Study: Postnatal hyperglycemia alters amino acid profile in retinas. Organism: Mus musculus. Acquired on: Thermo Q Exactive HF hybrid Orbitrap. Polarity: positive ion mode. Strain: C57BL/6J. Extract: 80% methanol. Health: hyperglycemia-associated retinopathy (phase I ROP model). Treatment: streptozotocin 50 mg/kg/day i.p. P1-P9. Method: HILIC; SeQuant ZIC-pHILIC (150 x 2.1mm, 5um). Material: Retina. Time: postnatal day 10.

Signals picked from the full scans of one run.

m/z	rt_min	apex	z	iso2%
282.1098	3.96	8.0e4	-	-
104.0533	3.96	4.0e4	-	-
175.1076	3.98	7.8e4	-	-
206.1384	3.98	4.9e4	-	-
127.0867	4.01	3.4e5	-	-
183.1126	4.01	1.3e5	-	-
330.9484	4.01	5.2e4	-	-
144.9503	4.03	5.3e4	-	-
129.0660	4.08	7.1e4	-	-
132.9647	4.08	5.5e4	-	-
104.0533	4.08	4.2e4	-	-
211.1074	4.08	4.1e4	-	-
136.0618	4.10	3.9e5	-	-
233.9146	4.10	3.9e5	-	-
235.9127	4.10	3.3e5	-	-
130.9666	4.10	1.2e5	-	-
299.0943	4.10	7.7e4	1	-
134.0812	4.10	7.6e4	-	-
237.9108	4.10	6.4e4	-	-
178.0289	4.10	6.0e4	-	-
103.9557	4.10	5.5e4	-	-
123.0304	4.12	1.6e5	-	-
298.1916	4.12	4.0e4	-	-
145.0133	4.14	5.2e4	-	-
144.0655	4.17	2.2e5	-	-
152.0705	4.17	5.5e4	-	-
194.0645	4.17	4.7e4	-	-
114.0553	4.19	7.9e4	-	-
144.1019	4.19	7.9e4	-	-
172.1078	4.21	2.5e5	-	-
142.0975	4.21	1.3e5	-	-
225.9477	4.21	1.0e5	-	-
260.1853	4.23	1.7e5	1	-
277.1179	4.23	8.6e4	-	-
193.0720	4.23	8.5e4	-	-
298.0027	4.23	4.6e4	-	-
303.2161	4.23	3.9e4	-	-
118.0866	4.26	3.8e5	-	-
194.0810	4.26	3.2e5	1	-
79.0419	4.26	7.0e4	-	-
